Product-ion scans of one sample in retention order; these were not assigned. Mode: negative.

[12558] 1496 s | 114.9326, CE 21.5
68.9942=26 / 97.9300=11 / 99.9242=63 / 114.9326=100

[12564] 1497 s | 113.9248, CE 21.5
68.9942=89 / 69.9976=77 / 97.9298=10 / 113.9248=100

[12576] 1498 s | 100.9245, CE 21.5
99.9243=33 / 100.8978=1 / 100.9245=35 / 100.9321=100 / 101.0225=1

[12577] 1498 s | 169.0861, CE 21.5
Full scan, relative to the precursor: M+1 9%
66.9747=6 / 67.0988=6 / 70.0831=49 / 71.0484=8 / 125.0958=100 / 169.0861=28

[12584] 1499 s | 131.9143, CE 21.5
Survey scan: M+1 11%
99.9241=11 / 100.9322=6 / 115.9193=100

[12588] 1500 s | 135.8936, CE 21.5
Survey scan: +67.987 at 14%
53.3853=4 / 68.3416=4 / 70.2790=15 / 70.2834=14 / 93.0331=5 / 107.0355=4 / 112.5780=4 / 135.8934=100

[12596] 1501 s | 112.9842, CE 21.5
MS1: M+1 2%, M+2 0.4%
68.9942=100 / 112.9842=9

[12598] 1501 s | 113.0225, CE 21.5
68.9942=100

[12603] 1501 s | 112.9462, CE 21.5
68.9942=100

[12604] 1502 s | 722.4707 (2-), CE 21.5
152.9944=6 / 277.2171=23 / 279.2328=100 / 280.2362=10 / 413.2095=15 / 415.2252=30 / 591.3547=6 / 722.4708=10 /
1165.7139=10 / 1166.7045=6

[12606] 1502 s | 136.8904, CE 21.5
58.9347=2 / 71.9242=1 / 93.0331=5 / 93.0442=3 / 136.8904=100

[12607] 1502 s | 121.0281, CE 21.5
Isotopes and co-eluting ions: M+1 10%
57.9504=4 / 70.7439=17 / 70.7481=12 / 78.9150=4 / 113.3198=5 / 121.0282=100

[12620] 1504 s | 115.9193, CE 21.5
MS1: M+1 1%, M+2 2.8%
99.9243=12 / 115.9193=100

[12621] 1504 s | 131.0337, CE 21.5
66.9899=10 / 71.8810=10 / 74.0084=11 / 75.9595=10 / 85.0642=18 / 87.0437=41 / 99.9245=54 / 113.9249=100 /
131.0337=17

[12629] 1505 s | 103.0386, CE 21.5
57.0331=100 / 59.0486=15 / 69.0584=9 / 71.0437=39 / 103.0384=26

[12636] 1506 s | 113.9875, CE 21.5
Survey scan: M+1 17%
59.0485=5 / 68.9942=100 / 69.9976=88 / 97.9296=8 / 113.9877=17

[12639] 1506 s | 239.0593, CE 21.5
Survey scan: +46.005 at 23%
70.0907=60 / 90.8964=6 / 109.9199=6 / 173.2201=6 / 195.1375=33 / 223.0278=100

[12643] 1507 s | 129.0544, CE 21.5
59.9729=50 / 71.0975=67 / 85.0282=100 / 129.0551=70

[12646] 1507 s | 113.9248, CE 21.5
68.9942=100 / 69.9975=95 / 97.9297=10 / 113.9248=82

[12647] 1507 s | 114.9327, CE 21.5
68.9943=31 / 97.9296=9 / 99.9243=49 / 114.9327=100

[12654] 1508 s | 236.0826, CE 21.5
65.0155=10 / 91.9297=29 / 103.9186=19 / 107.9242=15 / 174.0083=22 / 176.0241=68 / 178.0397=100 / 236.0790=27

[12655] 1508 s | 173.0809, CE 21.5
59.0121=9 / 111.0798=42 / 173.0809=100

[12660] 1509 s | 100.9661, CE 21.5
57.0546=100 / 73.0273=95

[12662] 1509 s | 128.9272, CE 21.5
85.0280=100 / 91.9466=65 / 112.9678=70

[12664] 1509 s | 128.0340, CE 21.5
50.5889=14 / 70.6051=81 / 72.1365=14 / 73.6106=14 / 79.2050=17 / 82.2404=14 / 102.6085=16 / 120.8899=16 /
124.4351=14 / 128.0341=100

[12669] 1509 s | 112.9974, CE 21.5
68.9942=100 / 69.5294=5

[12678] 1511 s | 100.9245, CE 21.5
63.9094=2 / 100.9245=100

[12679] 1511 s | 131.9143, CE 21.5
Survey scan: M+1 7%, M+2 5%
99.9242=7 / 100.9323=5 / 115.9193=100

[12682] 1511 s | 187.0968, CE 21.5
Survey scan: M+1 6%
84.0151=4 / 99.9242=5 / 116.9269=5 / 125.0959=51 / 142.8972=31 / 143.8977=32 / 158.8919=47 / 159.8927=45 /
169.8323=5 / 187.0968=100

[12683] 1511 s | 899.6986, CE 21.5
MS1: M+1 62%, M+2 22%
119.9650=85 / 144.0260=81 / 216.0880=89 / 738.3926=89 / 779.1683=89 / 845.6195=100

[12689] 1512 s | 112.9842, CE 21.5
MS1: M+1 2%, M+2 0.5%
68.9942=100 / 112.9842=10

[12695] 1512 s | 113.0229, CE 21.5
68.9942=100

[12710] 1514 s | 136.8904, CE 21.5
52.0747=2 / 93.0331=10 / 93.0442=5 / 136.8904=100

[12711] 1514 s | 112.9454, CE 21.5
68.9942=100

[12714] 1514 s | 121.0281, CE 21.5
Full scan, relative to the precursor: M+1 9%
70.0852=32 / 94.0283=5 / 121.0281=100

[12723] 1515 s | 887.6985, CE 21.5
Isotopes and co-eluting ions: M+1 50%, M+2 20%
63.0420=78 / 75.8960=79 / 174.0706=77 / 671.8923=100

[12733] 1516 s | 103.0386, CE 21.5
57.0330=100 / 59.0486=23 / 65.9086=8 / 96.1106=8 / 103.0387=21

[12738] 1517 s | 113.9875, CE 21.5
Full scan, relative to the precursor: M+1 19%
59.0487=4 / 68.9942=100 / 69.9975=89 / 70.9959=11 / 97.9298=12 / 113.9874=20

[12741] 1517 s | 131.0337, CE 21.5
77.0228=8 / 86.9307=9 / 87.0436=59 / 99.9244=50 / 113.9249=100 / 131.0335=14

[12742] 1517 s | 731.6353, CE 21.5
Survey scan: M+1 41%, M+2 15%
70.0892=17 / 70.0935=10 / 74.9115=3 / 354.7921=4 / 360.9588=4 / 687.6469=4 / 720.2462=4 / 731.6337=100

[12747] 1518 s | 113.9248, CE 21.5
59.0485=4 / 68.9942=100 / 69.9976=88 / 97.9298=7 / 113.9248=73

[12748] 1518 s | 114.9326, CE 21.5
68.9942=36 / 97.9301=12 / 99.9243=51 / 114.9327=100

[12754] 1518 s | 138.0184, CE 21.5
79.9561=4 / 96.9585=6 / 108.0202=10 / 138.0184=100

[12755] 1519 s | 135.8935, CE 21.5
54.5422=5 / 63.7122=5 / 70.7595=12 / 70.7636=23 / 89.3707=5 / 89.8669=5 / 93.4370=4 / 96.3490=4 /
135.8935=100

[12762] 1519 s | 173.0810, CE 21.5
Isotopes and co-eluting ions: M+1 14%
59.0124=15 / 71.0993=5 / 71.1051=23 / 99.9241=12 / 111.0799=50 / 115.9194=7 / 129.8778=15 / 173.0809=100

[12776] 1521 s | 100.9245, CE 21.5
99.9243=32 / 100.9245=35 / 100.9321=100 / 101.0226=1

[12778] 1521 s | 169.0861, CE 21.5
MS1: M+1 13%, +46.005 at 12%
65.9425=6 / 71.0485=8 / 125.0595=7 / 125.0959=100 / 126.0987=5 / 169.0859=41

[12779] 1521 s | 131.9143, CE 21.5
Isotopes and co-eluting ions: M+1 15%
99.9242=10 / 100.9319=8 / 115.9193=100

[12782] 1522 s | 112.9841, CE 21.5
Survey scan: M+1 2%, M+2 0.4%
68.9942=100 / 112.9842=9

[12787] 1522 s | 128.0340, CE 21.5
69.5948=15 / 70.4472=100 / 82.8043=13 / 94.7302=13 / 104.5194=13 / 128.0339=91

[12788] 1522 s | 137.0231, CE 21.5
81.0344=15 / 93.0329=100 / 93.0442=58 / 137.0231=98

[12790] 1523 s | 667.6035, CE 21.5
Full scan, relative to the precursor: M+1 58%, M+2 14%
71.1048=9 / 91.1087=2 / 291.2818=2 / 298.7585=2 / 437.3488=2 / 505.0625=2 / 586.6990=3 / 623.6136=4 /
667.6031=100

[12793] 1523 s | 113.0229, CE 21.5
68.9942=100

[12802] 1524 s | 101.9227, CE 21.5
71.0994=5 / 71.1047=21 / 99.9242=89 / 101.9227=100

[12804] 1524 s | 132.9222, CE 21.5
100.9321=6 / 115.9193=100 / 116.9195=4 / 132.9221=19

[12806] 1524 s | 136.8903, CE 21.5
89.0007=1 / 93.0330=10 / 93.0443=5 / 96.9864=1 / 129.1172=1 / 136.8904=100

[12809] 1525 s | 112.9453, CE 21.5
68.9942=100

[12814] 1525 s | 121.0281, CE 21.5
53.0170=3 / 69.9317=14 / 69.9360=19 / 91.0336=3 / 121.0281=100

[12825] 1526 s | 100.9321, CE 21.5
59.9892=1 / 100.9321=100

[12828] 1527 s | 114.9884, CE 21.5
68.9942=34 / 97.9298=15 / 99.9243=100 / 114.9883=4

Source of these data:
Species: Solanum lycopersicum
MS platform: Thermo Q Exactive Plus Orbitrap
Method: C30 reversed phase, negative mode
Strain: Moneymaker
Material: roots
Extract: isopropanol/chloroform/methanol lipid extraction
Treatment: control (no waterlogging)
Run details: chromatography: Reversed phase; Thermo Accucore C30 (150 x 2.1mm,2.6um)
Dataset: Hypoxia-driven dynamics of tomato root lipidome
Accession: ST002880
